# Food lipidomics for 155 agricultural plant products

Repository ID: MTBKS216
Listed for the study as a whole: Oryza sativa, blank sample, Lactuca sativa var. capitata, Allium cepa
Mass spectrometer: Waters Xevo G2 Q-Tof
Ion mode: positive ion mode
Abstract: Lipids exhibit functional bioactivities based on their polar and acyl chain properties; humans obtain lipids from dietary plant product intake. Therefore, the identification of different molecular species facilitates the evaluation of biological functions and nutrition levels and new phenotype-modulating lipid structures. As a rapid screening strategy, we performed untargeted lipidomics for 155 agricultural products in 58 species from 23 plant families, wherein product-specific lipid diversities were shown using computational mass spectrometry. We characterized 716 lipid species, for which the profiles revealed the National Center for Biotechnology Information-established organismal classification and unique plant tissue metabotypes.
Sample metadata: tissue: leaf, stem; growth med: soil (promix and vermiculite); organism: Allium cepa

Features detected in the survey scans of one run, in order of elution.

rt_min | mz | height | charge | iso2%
0.08 | 149.025 | 2.6e2 | - | -
0.09 | 144.980 | 1.0e3 | 1 | -
0.09 | 197.000 | 6.0e2 | - | -
0.09 | 155.106 | 2.9e2 | - | -
0.09 | 146.983 | 7.2e2 | - | -
0.09 | 188.956 | 6.1e2 | - | -
0.09 | 171.139 | 2.6e2 | - | -
0.10 | 105.952 | 3.6e2 | - | -
0.10 | 196.992 | 3.3e2 | - | -
0.11 | 170.127 | 3.9e2 | - | -
0.12 | 118.085 | 6.0e2 | - | -
0.12 | 155.975 | 3.8e2 | - | -
0.13 | 171.149 | 5.1e2 | - | -
0.14 | 103.955 | 3.2e2 | - | -
0.15 | 144.990 | 4.4e2 | - | -
0.15 | 207.159 | 2.8e2 | - | -
0.16 | 190.961 | 5.8e2 | - | -
0.16 | 182.988 | 3.7e2 | - | -
0.16 | 182.983 | 3.2e2 | - | -
0.18 | 190.958 | 5.0e2 | - | -
0.18 | 155.974 | 3.9e2 | - | -
0.20 | 149.932 | 6.0e2 | - | -
0.20 | 146.985 | 4.7e2 | - | -
0.20 | 170.130 | 4.4e2 | - | -
0.20 | 241.203 | 2.9e2 | - | -
0.21 | 184.078 | 4.9e2 | - | -
0.21 | 197.007 | 3.5e2 | - | -
0.21 | 188.960 | 8.4e2 | - | -
0.23 | 927.427 | 9.2e2 | - | -
0.23 | 219.027 | 4.6e2 | - | -
0.24 | 121.065 | 1.5e3 | - | -
0.24 | 151.037 | 4.3e2 | - | -
0.25 | 369.092 | 4.9e2 | - | -
0.25 | 127.041 | 4.7e2 | - | -
0.25 | 159.060 | 4.3e2 | - | -
0.26 | 104.108 | 7.8e2 | - | -
0.26 | 165.055 | 6.9e2 | - | -
0.26 | 407.023 | 6.2e2 | - | -
0.26 | 195.122 | 5.9e2 | - | -
0.28 | 212.121 | 1.3e3 | - | -
0.28 | 314.136 | 1.2e3 | - | -
0.28 | 294.994 | 1.0e3 | - | -
0.28 | 190.097 | 8.2e2 | - | -
0.28 | 170.067 | 7.2e2 | - | -
0.28 | 170.082 | 5.4e2 | - | -
0.28 | 139.060 | 3.0e2 | - | -
0.32 | 227.155 | 1.4e3 | - | -
0.32 | 215.057 | 1.3e3 | - | -
0.32 | 223.046 | 1.2e3 | - | -
0.32 | 127.022 | 8.2e2 | - | -
0.32 | 113.061 | 7.4e2 | - | -
0.32 | 219.050 | 5.9e2 | - | -
0.32 | 128.029 | 5.8e2 | - | -
0.32 | 529.015 | 5.7e2 | - | -
0.32 | 130.998 | 5.2e2 | - | -
0.35 | 413.015 | 1.4e3 | - | -
0.35 | 171.149 | 1.1e3 | - | -
0.35 | 115.057 | 1.0e3 | - | -
0.35 | 269.013 | 9.5e2 | - | -
0.35 | 143.001 | 6.9e2 | - | -
0.35 | 147.046 | 6.4e2 | - | -
0.35 | 144.005 | 2.9e2 | - | -
0.39 | 104.983 | 1.0e3 | - | -
0.39 | 136.956 | 9.2e2 | - | -
0.39 | 112.036 | 5.2e2 | - | -
0.39 | 164.032 | 4.2e2 | - | -
0.42 | 398.053 | 1.4e3 | - | -
0.42 | 437.037 | 1.3e3 | - | -
0.42 | 201.039 | 7.9e2 | - | -
0.42 | 432.088 | 5.5e2 | - | -
0.42 | 116.985 | 4.6e2 | - | -
0.42 | 139.114 | 3.7e2 | - | -
0.42 | 171.085 | 3.0e2 | - | -
0.45 | 429.013 | 1.5e3 | - | -
0.45 | 217.018 | 8.3e2 | - | -
0.45 | 114.050 | 6.2e2 | - | -
0.45 | 152.067 | 5.3e2 | - | -
0.45 | 224.956 | 5.0e2 | - | -
0.45 | 154.966 | 4.7e2 | - | -
0.45 | 183.029 | 4.4e2 | - | -
0.45 | 144.977 | 4.0e2 | - | -
0.45 | 607.040 | 3.9e2 | - | -
0.48 | 176.987 | 1.5e3 | - | -
0.48 | 199.181 | 1.4e3 | - | -
0.48 | 383.093 | 1.1e3 | - | -
0.48 | 311.948 | 1.1e3 | - | -
0.48 | 228.194 | 4.7e2 | - | -
0.48 | 347.024 | 4.6e2 | - | -
0.48 | 155.977 | 4.1e2 | - | -
0.48 | 213.109 | 4.0e2 | - | -
0.48 | 251.111 | 3.8e2 | - | -
0.48 | 362.991 | 3.7e2 | - | -
0.49 | 215.159 | 1.0e3 | - | -
0.49 | 169.067 | 9.4e2 | - | -
0.49 | 113.096 | 8.2e2 | - | -
0.49 | 487.051 | 7.9e2 | - | -
0.49 | 589.019 | 5.5e2 | - | -
0.49 | 593.233 | 3.8e2 | - | -
0.49 | 121.102 | 3.7e2 | - | -
0.49 | 149.022 | 3.3e2 | - | -
0.51 | 264.988 | 5.1e2 | - | -
0.51 | 113.100 | 3.5e2 | - | -
0.51 | 147.051 | 3.2e2 | - | -
0.52 | 354.998 | 1.4e3 | - | -
0.52 | 519.029 | 5.7e2 | - | -
0.52 | 329.023 | 2.9e2 | - | -
0.54 | 137.059 | 1.1e3 | - | -
0.54 | 144.982 | 7.1e2 | - | -
0.55 | 147.118 | 1.5e3 | 1 | -
0.55 | 175.113 | 8.0e2 | - | -
0.55 | 226.970 | 7.5e2 | - | -
0.55 | 190.962 | 3.6e2 | - | -
0.58 | 147.929 | 6.2e2 | - | -
0.58 | 137.066 | 6.0e2 | - | -
0.58 | 275.206 | 3.9e2 | - | -
0.58 | 362.086 | 3.3e2 | - | -
0.59 | 190.956 | 5.6e2 | - | -
0.60 | 205.143 | 5.2e2 | - | -
0.60 | 625.212 | 4.9e2 | - | -
0.60 | 211.128 | 3.4e2 | - | -
0.62 | 226.200 | 9.2e2 | - | -
0.62 | 188.959 | 4.2e2 | - | -
0.64 | 348.949 | 5.8e2 | - | -
0.64 | 302.072 | 4.6e2 | - | -
0.65 | 188.962 | 4.7e2 | - | -
0.65 | 186.110 | 5.9e2 | - | -
0.65 | 323.204 | 4.5e2 | - | -
0.65 | 196.998 | 3.8e2 | - | -
0.66 | 187.139 | 6.9e2 | - | -
0.66 | 381.071 | 3.9e2 | - | -
0.66 | 253.178 | 3.6e2 | - | -
0.66 | 283.184 | 3.3e2 | - | -
0.67 | 343.225 | 3.5e2 | - | -
0.69 | 323.120 | 4.1e2 | - | -
0.69 | 176.991 | 3.8e2 | - | -
0.70 | 288.292 | 6.7e2 | - | -
0.70 | 171.150 | 2.6e2 | - | -
0.71 | 235.033 | 6.6e2 | - | -
0.71 | 373.014 | 3.0e2 | - | -
0.71 | 203.053 | 2.6e2 | - | -
0.72 | 190.959 | 4.4e2 | - | -
0.72 | 230.247 | 3.6e2 | - | -
0.72 | 213.149 | 2.7e2 | - | -
0.73 | 171.108 | 3.3e2 | - | -
0.73 | 145.012 | 3.2e2 | - | -
0.73 | 114.047 | 3.0e2 | - | -
0.73 | 520.014 | 2.8e2 | - | -
0.73 | 195.000 | 2.6e2 | - | -
0.74 | 388.989 | 5.5e2 | - | -
0.74 | 146.985 | 3.4e2 | - | -
0.74 | 323.127 | 3.1e2 | - | -
0.75 | 197.003 | 4.3e2 | - | -
0.75 | 149.133 | 3.5e2 | - | -
0.75 | 285.012 | 3.4e2 | - | -
0.75 | 343.293 | 3.4e2 | - | -
0.75 | 181.124 | 2.6e2 | - | -
0.76 | 149.933 | 6.9e2 | - | -
0.76 | 425.095 | 6.6e2 | - | -
0.76 | 229.073 | 6.1e2 | - | -
0.76 | 285.007 | 6.1e2 | - | -
0.76 | 355.002 | 2.8e2 | - | -
0.77 | 195.139 | 1.4e3 | - | -
0.77 | 228.068 | 1.1e3 | - | -
0.77 | 185.107 | 8.1e2 | - | -
0.77 | 271.208 | 6.4e2 | - | -
0.77 | 149.023 | 3.8e2 | - | -
0.77 | 519.027 | 7.6e2 | - | -
0.77 | 343.301 | 4.6e2 | - | -
0.77 | 268.993 | 4.4e2 | - | -
0.77 | 267.997 | 3.6e2 | - | -
0.78 | 218.154 | 1.0e3 | - | -
0.79 | 388.968 | 6.4e2 | - | -
0.79 | 277.182 | 3.1e2 | - | -
0.79 | 551.000 | 2.6e2 | - | -
0.80 | 288.288 | 1.2e3 | - | -
0.80 | 386.972 | 6.7e2 | - | -
0.80 | 103.955 | 4.9e2 | - | -
0.80 | 213.187 | 4.1e2 | - | -
0.80 | 468.928 | 4.0e2 | - | -
0.80 | 230.251 | 3.1e2 | - | -
0.80 | 202.120 | 3.1e2 | - | -
0.81 | 118.088 | 8.1e2 | - | -
0.81 | 213.183 | 4.9e2 | - | -
0.81 | 230.242 | 3.4e2 | - | -
0.83 | 467.929 | 5.8e2 | - | -
0.83 | 115.059 | 5.6e2 | - | -
0.83 | 170.129 | 4.7e2 | - | -
0.83 | 182.987 | 4.7e2 | - | -
0.83 | 257.164 | 4.5e2 | - | -
0.83 | 520.013 | 4.0e2 | - | -
0.83 | 179.001 | 2.6e2 | - | -
0.84 | 420.953 | 1.1e3 | - | -
0.84 | 289.292 | 2.6e2 | - | -
0.85 | 188.132 | 7.1e2 | - | -
0.85 | 354.994 | 2.6e2 | - | -
0.86 | 136.955 | 4.8e2 | - | -
0.87 | 422.949 | 9.5e2 | - | -
0.87 | 163.021 | 4.4e2 | - | -
0.87 | 209.190 | 3.4e2 | - | -
0.87 | 197.004 | 3.0e2 | - | -
